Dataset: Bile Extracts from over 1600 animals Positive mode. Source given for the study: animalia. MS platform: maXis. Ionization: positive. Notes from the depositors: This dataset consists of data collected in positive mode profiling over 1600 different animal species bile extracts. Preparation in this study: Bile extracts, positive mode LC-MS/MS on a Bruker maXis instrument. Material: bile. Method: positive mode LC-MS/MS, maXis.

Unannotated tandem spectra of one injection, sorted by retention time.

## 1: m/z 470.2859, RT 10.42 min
strong (>30%): 470.281
medium (5-30%): 98.024 119.086 132.984 200.955 286.088 395.257 413.263 454.288 467.393

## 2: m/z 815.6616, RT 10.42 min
strong (>30%): 226.950 270.971 815.654
medium (5-30%): 184.075 200.955 216.924 336.908 535.262 536.275 813.581

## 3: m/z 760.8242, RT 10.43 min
strong (>30%): 184.075 216.921 226.950
medium (5-30%): 158.962 218.922 352.899 354.892 421.236 492.268 494.283

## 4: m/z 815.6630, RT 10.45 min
strong (>30%): 226.949 270.979 815.653
medium (5-30%): 135.002 146.986 158.960 184.073 200.952 216.918 336.928

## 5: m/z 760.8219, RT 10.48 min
strong (>30%): 184.073 216.922 226.951
medium (5-30%): 135.004 158.962 200.947 218.913 352.899 362.928 492.275

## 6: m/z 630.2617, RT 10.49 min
strong (>30%): 226.954 492.270 494.288 495.288
medium (5-30%): 135.003 158.966 208.099 218.931 493.269 494.198

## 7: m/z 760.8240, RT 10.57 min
strong (>30%): 158.961 184.074 216.921 226.952
medium (5-30%): 185.073 200.952 218.917 352.899 420.872 492.263

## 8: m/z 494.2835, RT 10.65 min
strong (>30%): 492.266 494.284
weak (<5%): 119.995 158.961 226.944 492.158

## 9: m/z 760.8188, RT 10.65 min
strong (>30%): 184.073 216.919 226.949
medium (5-30%): 158.966 200.952 218.922 284.998 352.892 362.926 492.256

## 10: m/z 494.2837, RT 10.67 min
strong (>30%): 492.269 494.282
weak (<5%): 135.004 146.094 146.980 158.955 164.115 475.233 476.297 492.117

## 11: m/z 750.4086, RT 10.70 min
strong (>30%): 709.381 710.390 711.384
medium (5-30%): 216.923 226.950 270.976 710.278 712.378
weak (<5%): 135.003 494.293

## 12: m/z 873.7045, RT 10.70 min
strong (>30%): 226.951 873.705
medium (5-30%): 146.983 200.952 270.981 625.489 625.520 749.520 750.485 808.565

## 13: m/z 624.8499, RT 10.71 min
strong (>30%): 216.925 226.948 492.269 622.033
medium (5-30%): 158.963 200.952 218.922 540.016 558.005 623.035

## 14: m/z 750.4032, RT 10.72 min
strong (>30%): 226.947 270.978 709.375 710.394 711.376
medium (5-30%): 135.002 158.966 216.924 711.289 712.380

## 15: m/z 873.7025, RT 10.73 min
strong (>30%): 226.951 873.706
medium (5-30%): 146.986 270.974 336.932 430.913 625.514 749.504 808.581 809.586

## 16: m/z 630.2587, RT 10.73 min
strong (>30%): 226.947 492.268 494.283 495.278
medium (5-30%): 135.004 158.966 294.948 493.265 493.286 494.164

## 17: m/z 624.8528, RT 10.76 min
strong (>30%): 158.962 216.921 226.953 492.271 622.020
medium (5-30%): 135.006 149.020 476.007 540.010 623.033

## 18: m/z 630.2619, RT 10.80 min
strong (>30%): 492.274 494.284
medium (5-30%): 158.964 208.092 226.947 493.271 494.143 495.300
weak (<5%): 218.916 495.180

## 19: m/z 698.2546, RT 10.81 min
strong (>30%): 226.949 492.268 494.284 495.291
medium (5-30%): 135.005 158.965 430.924 493.263 628.257 630.250

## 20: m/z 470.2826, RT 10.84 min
strong (>30%): 470.288
medium (5-30%): 98.025 134.010 200.953 398.242 413.266 454.296
weak (<5%): 413.191 454.242

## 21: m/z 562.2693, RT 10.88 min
strong (>30%): 494.287
medium (5-30%): 226.952 492.265 493.260 493.281 495.282 559.502
weak (<5%): 218.921 494.172 495.199

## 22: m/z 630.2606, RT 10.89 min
strong (>30%): 492.270 493.267 494.281 495.284
medium (5-30%): 134.998 158.962 191.056 208.084 218.915 226.952

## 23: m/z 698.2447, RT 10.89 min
strong (>30%): 226.951 492.266 494.281
medium (5-30%): 135.004 158.970 270.975 493.278 494.153 495.285 630.260

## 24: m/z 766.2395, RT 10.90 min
strong (>30%): 226.948 492.251 494.293
medium (5-30%): 135.006 158.961 218.926 362.927 493.272 495.286 630.249

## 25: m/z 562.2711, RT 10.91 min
strong (>30%): 492.268 494.284 495.283
medium (5-30%): 135.000 158.965 493.222 493.279 494.195 559.512
weak (<5%): 496.265

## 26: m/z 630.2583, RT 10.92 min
strong (>30%): 492.267 494.283 495.283
medium (5-30%): 158.962 191.057 218.926 226.951 493.279 494.213 496.310

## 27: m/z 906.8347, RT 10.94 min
strong (>30%): 226.950 362.922
medium (5-30%): 158.966 226.887 294.935 430.918 494.280 498.901
weak (<5%): 566.882

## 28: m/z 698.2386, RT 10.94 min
strong (>30%): 226.953 492.268 494.281
medium (5-30%): 158.943 158.962 294.932 493.226 493.274 495.276 628.213

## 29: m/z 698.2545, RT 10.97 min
strong (>30%): 226.952 492.275 494.286
medium (5-30%): 158.962 216.925 493.280 495.266 495.297 628.233 630.229

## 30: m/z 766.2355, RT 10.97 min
strong (>30%): 226.950 492.272 494.287
medium (5-30%): 135.004 158.963 270.983 492.232 493.268 495.293 630.252

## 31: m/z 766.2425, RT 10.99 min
strong (>30%): 226.952 492.268 494.283 495.293
medium (5-30%): 158.965 218.926 329.232 362.921 493.270 630.246

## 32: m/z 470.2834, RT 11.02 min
strong (>30%): 470.288
medium (5-30%): 132.986 200.949 269.002 395.257 397.267 454.282 455.269

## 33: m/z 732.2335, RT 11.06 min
strong (>30%): 226.952
medium (5-30%): 135.000 158.965 184.071 200.948 294.942 362.918 467.126 492.263 494.269

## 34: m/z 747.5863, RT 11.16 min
strong (>30%): 135.004 200.950 226.952 270.970 747.585
medium (5-30%): 158.969 268.962 336.931 494.295 745.594

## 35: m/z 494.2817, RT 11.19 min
strong (>30%): 492.268 494.283
weak (<5%): 162.050 246.970

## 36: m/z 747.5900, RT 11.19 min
strong (>30%): 200.952 226.948 270.977 747.585
medium (5-30%): 135.002 158.964 184.085 269.995 463.312 494.284

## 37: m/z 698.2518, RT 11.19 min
strong (>30%): 226.952 492.263 494.280 495.287
medium (5-30%): 158.966 362.925 492.197 493.270 628.251 630.247

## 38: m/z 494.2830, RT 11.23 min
strong (>30%): 492.271 494.285

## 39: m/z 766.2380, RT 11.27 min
strong (>30%): 158.964 226.949 492.267 494.280 495.285
medium (5-30%): 270.984 362.918 493.278 628.237 630.265

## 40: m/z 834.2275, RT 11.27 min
strong (>30%): 226.952 430.911 492.262 494.282 630.263
medium (5-30%): 158.964 294.939 362.923 493.272 495.288

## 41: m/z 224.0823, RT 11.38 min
strong (>30%): 125.015 127.011 179.061
medium (5-30%): 129.072 141.002 143.074 151.029 153.053 163.027 207.053

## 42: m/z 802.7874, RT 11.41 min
strong (>30%): 226.952
medium (5-30%): 158.963 294.949 312.990 362.926 430.928 494.289
weak (<5%): 270.982 324.884 498.896

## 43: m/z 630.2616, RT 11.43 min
strong (>30%): 226.953 492.271 494.290
medium (5-30%): 135.004 158.965 493.219 493.274 494.194 495.289 496.299

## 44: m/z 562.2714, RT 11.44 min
strong (>30%): 492.264 494.283
medium (5-30%): 158.960 226.951 492.152 492.178 493.271 495.281 496.293 559.526

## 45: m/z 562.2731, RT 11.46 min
strong (>30%): 492.270 494.282
medium (5-30%): 222.975 226.949 493.277 494.188 495.189 495.280
weak (<5%): 496.304 559.503

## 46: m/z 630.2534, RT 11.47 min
strong (>30%): 226.952 492.270 494.287 495.287
medium (5-30%): 158.963 218.923 492.192 493.274 496.295
weak (<5%): 494.166

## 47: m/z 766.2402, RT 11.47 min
strong (>30%): 158.962 226.948 492.270 494.284
medium (5-30%): 270.976 294.934 362.924 493.269 495.285 630.269

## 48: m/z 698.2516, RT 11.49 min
strong (>30%): 226.953 492.268 494.281 495.285
medium (5-30%): 158.962 362.914 493.262 496.292 562.257 630.256

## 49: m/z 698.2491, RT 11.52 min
strong (>30%): 226.951 492.265 494.284
medium (5-30%): 135.000 158.963 493.248 494.180 495.249 495.290 628.236

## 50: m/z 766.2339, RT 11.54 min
strong (>30%): 226.951 492.266 494.283
medium (5-30%): 135.001 158.958 270.972 294.934 493.258 495.282 630.250

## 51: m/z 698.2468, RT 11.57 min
strong (>30%): 226.953 492.266 494.282
medium (5-30%): 158.964 270.968 492.149 493.270 495.284 562.239 630.262

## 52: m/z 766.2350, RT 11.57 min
strong (>30%): 226.949 492.268 494.283
medium (5-30%): 158.962 362.929 430.915 493.269 495.285 628.263 630.247

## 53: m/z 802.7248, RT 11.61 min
strong (>30%): 226.953 802.727
medium (5-30%): 135.009 200.955 227.949 256.956 270.974 362.928 430.912 495.289

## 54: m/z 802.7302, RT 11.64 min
strong (>30%): 226.952 802.728
medium (5-30%): 158.965 200.953 256.966 324.888 362.922 430.910 560.486
weak (<5%): 270.980

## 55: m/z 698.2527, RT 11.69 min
strong (>30%): 226.952 492.259 494.282 495.294
medium (5-30%): 158.966 270.975 362.928 493.262 496.269 630.252

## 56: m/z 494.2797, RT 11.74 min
strong (>30%): 492.269 494.281
weak (<5%): 135.006 152.024 190.946 226.942 341.190 358.128 399.255

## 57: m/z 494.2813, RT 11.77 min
strong (>30%): 492.261 494.282
weak (<5%): 176.063 199.129 222.982 223.037 226.949 228.145 325.101 469.481

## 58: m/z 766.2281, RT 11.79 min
strong (>30%): 226.952 492.268 494.285
medium (5-30%): 158.967 270.979 362.922 430.907 493.240 495.292 630.263

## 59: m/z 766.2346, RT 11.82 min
strong (>30%): 226.953 492.269 494.286 495.295
medium (5-30%): 158.965 294.937 329.233 362.930 492.220 493.273

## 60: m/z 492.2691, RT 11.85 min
strong (>30%): 492.268
medium (5-30%): 135.004 288.161
weak (<5%): 120.002 154.931 219.089 474.211

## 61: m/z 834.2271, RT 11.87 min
strong (>30%): 226.951 329.241 362.926 492.271 494.276
medium (5-30%): 270.979 430.911 485.296 493.269 495.297

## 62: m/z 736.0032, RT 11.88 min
strong (>30%): 226.950
medium (5-30%): 135.001 158.967 256.957 270.976 362.897 362.929 430.886 430.914 494.301

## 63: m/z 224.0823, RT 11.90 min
strong (>30%): 125.015 127.010
medium (5-30%): 142.076 143.088 144.092 154.079 163.027 165.006 179.058 207.056

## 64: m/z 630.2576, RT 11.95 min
strong (>30%): 492.265 493.266 494.288
medium (5-30%): 158.962 208.091 226.953 495.282 496.295
weak (<5%): 492.164

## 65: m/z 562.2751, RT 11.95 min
strong (>30%): 492.267 494.283
medium (5-30%): 158.968 226.945 493.275 494.207 495.226 495.295 559.483 559.520

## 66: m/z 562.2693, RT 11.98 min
strong (>30%): 492.265 494.282
medium (5-30%): 135.003 158.965 492.193 493.271 495.230 495.296 496.296 560.099

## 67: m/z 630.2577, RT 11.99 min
strong (>30%): 226.950 492.270 494.283
medium (5-30%): 158.965 493.229 493.275 495.254 495.290 496.252 496.293

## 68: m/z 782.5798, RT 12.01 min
strong (>30%): 184.071 226.950
medium (5-30%): 146.983 158.970 362.922 430.912 494.287 520.514 599.457 599.498

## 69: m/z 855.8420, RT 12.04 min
strong (>30%): 226.953
medium (5-30%): 158.966 176.071 200.951 243.942 270.978 362.913 362.933 430.912 447.887

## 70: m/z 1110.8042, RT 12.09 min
strong (>30%): 226.953 362.928 430.918 566.880
medium (5-30%): 270.981 294.948 498.896 634.831 770.860 808.575

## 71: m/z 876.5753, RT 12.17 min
strong (>30%): 146.982 625.519 749.509 750.514 808.589 809.598
medium (5-30%): 200.948 226.954 603.536 810.599

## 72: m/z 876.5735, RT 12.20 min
strong (>30%): 146.981 226.952 625.510 749.503 808.581 809.582
medium (5-30%): 158.964 336.925 750.516 810.574

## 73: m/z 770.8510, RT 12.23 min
strong (>30%): 226.950
medium (5-30%): 158.965 294.941 362.923 430.913

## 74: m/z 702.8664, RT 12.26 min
strong (>30%): 226.951
medium (5-30%): 158.966 362.926 430.914

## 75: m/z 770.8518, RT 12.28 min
strong (>30%): 226.950
medium (5-30%): 158.965 184.071 362.926 430.914
weak (<5%): 164.006 227.957 294.940

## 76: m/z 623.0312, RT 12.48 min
strong (>30%): 477.990 540.009 558.023 623.031
medium (5-30%): 331.957 393.971 415.974 455.985 475.994 541.005

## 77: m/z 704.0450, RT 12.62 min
strong (>30%): 644.011
medium (5-30%): 136.057 541.016 576.590 580.540 602.015 622.036 643.901 645.019 678.982

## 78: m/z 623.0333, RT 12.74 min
strong (>30%): 477.989 540.007 558.016 623.033
medium (5-30%): 393.970 413.977 415.973 455.988 475.993 541.012

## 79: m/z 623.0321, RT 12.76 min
strong (>30%): 477.990 540.007 558.016 623.032
medium (5-30%): 331.956 393.972 413.977 415.971 455.983 475.994

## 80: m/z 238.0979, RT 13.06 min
strong (>30%): 125.016
medium (5-30%): 127.012 142.079 163.036 177.047 179.060 194.071 207.055 208.073 236.082

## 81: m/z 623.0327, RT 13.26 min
strong (>30%): 477.991 540.007 558.015 623.033
medium (5-30%): 331.954 393.968 413.978 415.971 455.985 475.994

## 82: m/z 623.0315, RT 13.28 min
strong (>30%): 477.990 540.006 558.020 623.031
medium (5-30%): 393.971 413.976 415.971 455.989 475.994 541.005

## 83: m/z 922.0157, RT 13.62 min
strong (>30%): 922.014
weak (<5%): 301.137 790.002

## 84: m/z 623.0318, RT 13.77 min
strong (>30%): 477.987 540.005 558.017 623.031
medium (5-30%): 331.953 393.969 413.975 415.973 455.988 475.993

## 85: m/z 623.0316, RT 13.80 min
strong (>30%): 477.989 540.006 558.017 623.031
medium (5-30%): 331.955 393.970 413.974 415.973 455.986 475.992
